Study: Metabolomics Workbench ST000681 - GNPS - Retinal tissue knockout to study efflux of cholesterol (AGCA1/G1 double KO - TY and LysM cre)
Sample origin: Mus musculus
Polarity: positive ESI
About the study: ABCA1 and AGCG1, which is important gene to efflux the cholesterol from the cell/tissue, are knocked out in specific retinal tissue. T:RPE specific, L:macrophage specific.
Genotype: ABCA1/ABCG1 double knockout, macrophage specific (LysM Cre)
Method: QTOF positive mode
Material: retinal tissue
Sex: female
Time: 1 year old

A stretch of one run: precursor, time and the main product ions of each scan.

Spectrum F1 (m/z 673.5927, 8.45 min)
(264.2658, 390) (265.2705, 35) (282.2795, 48) (387.2873, 61) (388.2920, 51) (612.6046, 89) (630.6201, 999) (633.6372, 63) (644.5916, 42) (645.5405, 67) (645.5890, 61) (648.6252, 196) (651.5316, 692) (651.6367, 33)

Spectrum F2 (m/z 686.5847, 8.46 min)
(149.0226, 96) (279.1572, 106) (391.2846, 226) (495.2621, 158) (551.3294, 157) (607.3929, 207) (630.6192, 563) (648.6252, 104) (651.5355, 317) (663.4532, 642) (673.6188, 193) (680.5780, 97) (680.6623, 999) (686.5782, 712)

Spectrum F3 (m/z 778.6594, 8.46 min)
(279.1574, 142) (385.3326, 150) (391.2832, 285) (630.6172, 655) (637.5507, 145) (648.6270, 155) (651.5376, 320) (663.4525, 637) (673.6138, 290) (680.6665, 863) (686.4480, 165) (686.5809, 999) (743.6167, 308) (778.6592, 409)

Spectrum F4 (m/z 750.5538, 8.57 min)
(88.1120, 99) (283.2635, 27) (284.2921, 68) (301.1406, 70) (311.2961, 64) (352.2328, 32) (352.3574, 85) (413.2650, 999) (519.5117, 20) (551.5581, 20) (568.3619, 15) (568.4846, 17) (568.5643, 768) (750.5482, 818)

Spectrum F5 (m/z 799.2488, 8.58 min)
(59.0632, 91) (184.0722, 84) (391.2842, 56) (413.2672, 835) (568.5675, 647) (579.5347, 999) (623.4799, 77) (623.5112, 125) (750.4488, 54) (750.5588, 947) (750.7271, 57) (764.5494, 832) (764.6046, 506) (799.2464, 216)

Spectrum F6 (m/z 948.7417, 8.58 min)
(184.0721, 135) (413.2666, 50) (568.5677, 60) (579.5360, 75) (623.5140, 19) (651.5328, 309) (670.5997, 16) (750.5605, 86) (764.5359, 45) (764.5823, 70) (799.2380, 20) (799.2766, 18) (836.5475, 312) (948.7418, 999)

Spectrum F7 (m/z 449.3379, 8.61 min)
(59.0625, 999) (279.0920, 30) (366.2632, 278) (449.3389, 409)

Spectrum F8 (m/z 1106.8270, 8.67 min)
(184.0717, 33) (1027.6565, 20) (1048.7743, 999) (1049.7721, 14) (1074.7847, 37) (1086.7333, 165) (1106.8281, 321)

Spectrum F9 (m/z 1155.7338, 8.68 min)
(184.0732, 15) (1011.6799, 18) (1038.7065, 16) (1048.7764, 935) (1049.7842, 13) (1070.7505, 183) (1071.7645, 15) (1097.7754, 111) (1106.8258, 242) (1155.7383, 999)

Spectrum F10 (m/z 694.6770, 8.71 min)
(253.2527, 12) (383.3166, 28) (407.2529, 18) (411.3496, 13) (439.3790, 37) (495.4420, 19) (579.5344, 999) (645.4434, 288) (656.5787, 115) (677.5089, 14) (694.6795, 29)

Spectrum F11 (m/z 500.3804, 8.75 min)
(175.1315, 164) (233.1766, 124) (363.1664, 122) (419.2369, 125) (429.2365, 316) (429.2656, 137) (429.3652, 102) (453.3008, 268) (470.3324, 687) (483.3512, 227) (492.4026, 999) (492.4527, 117) (492.5133, 106) (500.3766, 805)

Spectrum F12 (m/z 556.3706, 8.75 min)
(175.1359, 179) (363.1754, 99) (367.1918, 217) (371.2248, 179) (429.2331, 196) (429.3187, 97) (453.3078, 153) (470.2770, 115) (470.3294, 587) (475.2948, 207) (483.3491, 607) (492.3292, 112) (492.4044, 786) (500.3776, 999)

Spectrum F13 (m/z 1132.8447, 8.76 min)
(184.0716, 40) (1024.6227, 10) (1024.7692, 999) (1074.7860, 257) (1132.8533, 148)

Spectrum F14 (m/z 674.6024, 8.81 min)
(301.1367, 20) (389.3071, 78) (464.3713, 26) (478.3860, 999) (657.5783, 14)

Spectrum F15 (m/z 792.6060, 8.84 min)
(310.3104, 44) (579.5356, 153) (601.5179, 176) (607.3951, 44) (607.5633, 75) (647.5602, 416) (651.5330, 999) (663.4649, 98) (663.5331, 212) (699.4997, 719) (699.6481, 403) (734.5680, 45) (785.6153, 962) (785.7457, 53)

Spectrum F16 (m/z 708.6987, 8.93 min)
(59.0620, 54) (252.2674, 30) (264.2682, 294) (282.2802, 44) (301.1407, 55) (579.2858, 20) (579.5349, 69) (602.6149, 13) (614.6337, 67) (632.6322, 918) (650.4669, 999) (650.5599, 13) (650.6439, 187) (708.6956, 280)

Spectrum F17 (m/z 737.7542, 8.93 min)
(88.1111, 49) (184.0736, 40) (264.2661, 179) (579.5334, 167) (614.6308, 54) (632.6330, 904) (650.4686, 999) (650.6458, 246) (702.5893, 41) (708.4194, 79) (708.6014, 121) (708.6973, 737) (720.5227, 63) (720.5916, 46)

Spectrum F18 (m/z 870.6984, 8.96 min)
(149.0214, 318) (184.0720, 50) (353.1006, 45) (353.1665, 105) (353.1946, 82) (353.2213, 124) (353.2639, 438) (353.3591, 486) (385.2744, 53) (525.4326, 268) (785.5845, 105) (812.6174, 96) (853.6860, 87) (870.7028, 999)

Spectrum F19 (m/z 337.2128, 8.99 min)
(59.0625, 293) (121.0280, 120) (149.0229, 999) (337.2135, 28)

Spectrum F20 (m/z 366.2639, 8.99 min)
(88.1129, 999) (149.0234, 111) (279.0932, 12) (337.2158, 28) (366.2643, 102)

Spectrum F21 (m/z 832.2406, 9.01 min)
(184.0713, 153) (239.0933, 38) (299.0594, 48) (355.0701, 208) (429.0880, 46) (647.4592, 218) (699.4910, 51) (699.6045, 38) (734.5669, 445) (751.5192, 24) (760.5876, 999) (810.5044, 39) (810.5983, 696) (832.2425, 941)

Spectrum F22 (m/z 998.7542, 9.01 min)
(184.0720, 34) (239.0941, 28) (299.0625, 47) (355.0701, 130) (647.4561, 92) (734.5699, 141) (760.5861, 360) (810.5965, 293) (815.6918, 49) (832.2366, 585) (832.5805, 57) (832.7070, 38) (939.6756, 47) (998.7559, 999)

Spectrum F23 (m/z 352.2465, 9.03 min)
(59.0499, 25) (59.0605, 40) (74.0972, 999) (87.0476, 33) (88.1102, 22) (102.1298, 21) (115.0783, 40) (131.0745, 23) (149.0229, 882) (173.0826, 26) (181.9745, 48) (205.0090, 72) (205.0818, 26) (335.2069, 43)

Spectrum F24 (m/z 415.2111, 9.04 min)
(88.1134, 88) (119.0842, 445) (149.0219, 763) (175.1333, 66) (181.9804, 79) (205.0154, 77) (205.0831, 92) (279.0857, 62) (352.1465, 49) (352.2375, 414) (352.2678, 145) (352.3585, 999) (357.1515, 50) (415.2155, 192)

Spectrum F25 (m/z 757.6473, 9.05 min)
(59.0623, 38) (283.2645, 27) (311.2955, 80) (312.3252, 78) (340.3561, 28) (352.2416, 34) (415.2715, 52) (425.3096, 123) (442.3348, 89) (561.5869, 29) (579.5698, 70) (596.5062, 24) (596.5963, 999) (757.6545, 353)

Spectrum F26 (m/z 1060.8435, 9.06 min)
(184.0725, 138) (596.5977, 73) (605.5555, 14) (757.5541, 45) (757.6440, 78) (834.6026, 999) (834.7233, 13) (834.7611, 14) (835.2336, 17) (1002.7895, 478) (1060.8411, 225)

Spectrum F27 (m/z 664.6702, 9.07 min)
(59.0628, 69) (250.2555, 87) (264.2674, 105) (292.2983, 200) (439.1965, 100) (496.2553, 119) (496.2699, 124) (549.4943, 72) (552.3304, 270) (608.3953, 362) (629.6257, 166) (646.6495, 999) (647.5514, 236) (647.6368, 78)

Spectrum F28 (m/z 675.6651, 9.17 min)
(281.2829, 64) (360.3508, 630) (638.5916, 116) (640.6271, 999) (641.6942, 378) (641.9092, 29) (642.0845, 311) (642.1205, 64) (642.2996, 211) (642.4737, 563) (642.6683, 207) (642.8819, 352) (658.6387, 79) (675.6653, 93)

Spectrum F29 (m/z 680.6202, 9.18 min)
(360.3509, 12) (607.3882, 6) (640.6281, 24) (645.6439, 14) (663.4547, 19) (678.4566, 56) (680.6204, 999)

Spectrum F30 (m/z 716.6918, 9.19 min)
(59.0626, 290) (581.5406, 25) (680.6144, 137) (696.5969, 634) (716.6937, 999)
